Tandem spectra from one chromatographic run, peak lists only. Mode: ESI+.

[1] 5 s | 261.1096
mass: [128.9980,178.9427,194.0852,209.0288,237.9441,238.8951,244.0454,261.1099]
rel: [10,6,7,9,17,6,6,100]

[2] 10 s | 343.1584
mass: [105.0290,132.9588,143.1065,163.0727,164.0770,194.9212,251.9850,263.8981,268.9572,283.1389,285.0675,300.1912,306.3733,314.1982,327.9780,336.9808,341.1069,341.2694]
rel: [18,4,6,100,17,6,6,5,7,6,5,6,5,6,6,7,7,9]

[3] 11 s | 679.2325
mass: [337.0208,337.1070,338.1089,365.1345,366.1401,367.1314,391.0867,409.8502,442.8419,496.9710,507.9279,521.0293,579.5634,585.9797,595.9673,619.4011,622.0292,667.4918]
rel: [4,58,14,100,21,6,4,5,6,4,5,4,4,4,5,5,9,4]

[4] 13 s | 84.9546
mass: [78.5070,84.9542]
rel: [6,100]

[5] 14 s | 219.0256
mass: [90.9720,105.0296,128.1126,129.0005,136.9874,149.0267,156.0202,159.9659,163.0119,173.0267,177.0040,185.9770,188.0038,188.9851,191.0277,201.0884,217.0446,219.0273]
rel: [6,6,7,10,5,6,7,5,5,5,10,7,6,5,14,9,5,100]

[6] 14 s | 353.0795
mass: [171.0460,173.0408,174.0453,175.0404,175.0565,188.0358,192.0554,192.9930,203.0518,205.0437,231.0255,232.0249,245.0466,249.0584,264.0756,272.0694,281.0660,351.0668]
rel: [5,36,9,8,8,9,7,5,100,5,5,5,8,8,7,11,10,6]

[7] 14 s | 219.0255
mass: [84.0412,127.0409,130.0880,143.9957,148.0612,158.1259,159.0753,161.0242,175.0283,177.0076,177.0487,188.1053,197.0673,200.0420,201.0778,201.1003,209.0490,219.0266]
rel: [8,10,9,10,8,14,7,22,8,9,7,12,8,11,10,8,15,100]

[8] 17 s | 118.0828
mass: [100.0060,100.0435,118.0825]
rel: [8,7,100]

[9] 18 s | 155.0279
mass: [92.0088,101.0121,110.0574,116.9800,119.0137,122.0211,128.0206,128.9817,136.0699,141.0264,142.0165,145.0112,155.0278]
rel: [10,19,8,5,26,7,100,14,5,22,6,4,8]

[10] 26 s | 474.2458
mass: [86.0916,130.0432,132.0982,133.1010,150.1260,163.0722,164.0759,229.1139,233.0800,261.0958,267.0879,294.1046,311.2657,331.9684,334.0938,338.1127,359.1135,361.0600]
rel: [15,9,100,18,10,18,12,9,14,13,9,9,9,11,9,11,10,14]

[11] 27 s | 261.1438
mass: [84.0591,86.0938,130.0436,131.0592,132.0954,148.0567,156.9927,198.1147,200.0549,200.1167,213.0782,216.0206,223.0026,223.0624,225.0464,236.9804,245.1741,261.1399]
rel: [23,41,22,21,24,22,22,35,19,19,37,22,25,36,55,31,25,100]

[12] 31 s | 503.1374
mass: [147.0754,178.9639,189.0331,197.0812,230.9935,271.0538,276.9827,289.0212,289.0630,307.0595,337.1078,338.1150,341.0795,341.1130,344.0892,366.1012,425.1196,503.1350]
rel: [7,9,7,8,11,8,8,8,10,8,7,8,30,10,7,10,8,100]

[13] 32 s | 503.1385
mass: [168.0510,174.0729,218.0296,246.9819,282.9660,289.0367,302.9807,305.0657,337.9922,341.0844,345.0887,351.0729,379.1023,381.0699,399.0659,430.0090,431.1281,503.1390]
rel: [6,4,5,6,5,4,5,6,7,13,6,4,4,4,5,4,6,100]

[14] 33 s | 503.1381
mass: [81.0737,149.0535,159.0235,233.0882,243.1307,290.0621,292.9803,295.1505,329.0223,337.1005,341.0812,399.0936,400.0701,403.1012,424.4173,454.5367,475.1316,503.1407]
rel: [7,7,7,9,6,6,7,6,11,16,39,8,7,8,7,9,8,100]

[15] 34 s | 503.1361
mass: [148.0563,185.9023,198.0411,228.1281,229.9836,267.1563,283.0326,297.9823,311.2530,319.0472,325.1079,337.1089,340.0805,341.0800,375.0567,395.9960,432.0791,503.1371]
rel: [5,5,5,5,6,7,7,5,6,6,5,13,5,18,6,6,6,100]

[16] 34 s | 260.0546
mass: [103.0510,112.0399,121.0949,142.9400,155.0412,164.0736,173.9986,184.0452,185.0593,185.1487,191.0226,196.9931,197.0356,197.9616,199.0607,223.1355,231.0023,260.0526]
rel: [52,70,84,73,55,55,68,77,55,64,55,64,82,55,52,89,64,100]

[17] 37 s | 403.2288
mass: [116.0666,149.0539,158.0925,159.1044,163.0715,175.1196,193.1046,211.1084,220.0008,226.9854,233.1002,262.8761,301.0961,317.1982,322.0120,326.0698,353.8807,355.0763]
rel: [40,33,32,32,73,100,44,75,35,52,33,56,35,33,33,36,40,56]

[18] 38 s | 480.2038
mass: [120.0774,121.0809,149.0546,166.0840,167.0868,168.0892,337.1039,339.1001,350.1864]
rel: [22,6,8,100,19,3,15,3,3]

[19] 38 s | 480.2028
mass: [120.0799,121.0803,122.0308,149.0600,166.0493,166.0849,267.1279,310.0168,321.1186,337.1016,426.9653,445.0605]
rel: [28,6,4,6,4,100,4,5,3,14,4,3]

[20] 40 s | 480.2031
mass: [120.0781,149.0157,166.0827,167.0864,193.1175,197.0152,234.9474,244.9023,260.1275,337.1022,338.1042,342.0587,366.9860,409.0818,418.1893,429.1166,449.1863,471.9894]
rel: [34,6,100,20,5,4,4,4,4,9,7,5,5,5,4,4,4,4]

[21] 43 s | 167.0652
mass: [84.9559,102.9663,105.0300,119.0314,120.0757,123.0411,125.9855,126.9855,143.9957,146.0394,149.0502,152.0398,162.0100,167.0669]
rel: [16,9,8,10,19,9,20,8,19,10,7,8,19,100]

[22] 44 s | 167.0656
mass: [83.0457,84.9555,87.0392,109.0631,111.0772,112.8842,120.0764,121.0780,125.9840,139.0380,139.1260,143.0397,143.9967,155.0435,163.0208,167.0645]
rel: [4,20,3,13,5,3,9,3,5,4,7,8,12,5,4,100]

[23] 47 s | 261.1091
mass: [99.0405,121.0177,124.0462,145.0123,168.9934,196.9263,197.1237,198.1054,198.1329,209.1472,215.1391,218.9998,223.0570,227.0968,233.9078,236.9900,242.1485,261.1102]
rel: [10,6,8,7,8,5,9,5,8,7,7,5,6,13,7,14,7,100]

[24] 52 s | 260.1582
mass: [127.0729,128.1019,132.0988,142.0502,153.0581,157.0819,178.8708,184.0598,191.0659,197.1282,199.1073,220.0550,242.1495,243.1365,245.1382,260.1602]
rel: [21,18,48,21,45,24,21,29,19,99,21,22,100,65,25,27]

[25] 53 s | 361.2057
mass: [114.0968,129.0592,163.0718,167.0639,167.1076,168.0310,201.1225,204.9883,230.1064,233.0874,242.1489,246.9798,248.1190,250.0855,261.0981,281.0733,294.8408,295.0820]
rel: [8,7,100,9,7,11,10,10,14,11,18,11,7,15,8,7,8,7]

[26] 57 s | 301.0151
mass: [116.0690,185.0824,186.0888,187.0906,203.0510,204.0324,220.9772,221.0574,222.0596,223.0538,227.0111,255.9238,301.0154]
rel: [3,10,17,5,3,5,4,100,15,15,4,3,13]

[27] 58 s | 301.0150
mass: [157.0808,185.0790,186.0876,187.0899,204.0315,221.0580,222.0586,223.0561,301.0174]
rel: [4,6,13,3,3,100,11,12,11]

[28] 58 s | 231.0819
mass: [105.0318,115.9836,130.0042,134.0087,143.9715,160.9862,161.9603,166.1644,167.0135,178.9894,180.9657,188.1165,197.0057,206.8932,207.0050,209.9792,221.0083,231.0827]
rel: [27,8,13,17,13,16,14,14,12,17,11,10,21,8,13,9,10,100]

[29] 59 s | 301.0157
mass: [142.9290,185.0807,186.0891,204.0296,204.0665,221.0573,222.0600,223.0548,281.1313,301.0150]
rel: [4,6,27,8,3,100,15,20,3,22]

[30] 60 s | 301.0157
mass: [157.0832,166.0933,185.0784,186.0869,204.0295,205.0341,221.0585,222.0603,223.0527,301.0136]
rel: [13,3,4,18,3,4,100,9,15,13]

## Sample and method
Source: Homo sapiens
MS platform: maXis
Sample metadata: material: skin; clinical group: healthy
Dataset: DrugMetabolism
Keywords: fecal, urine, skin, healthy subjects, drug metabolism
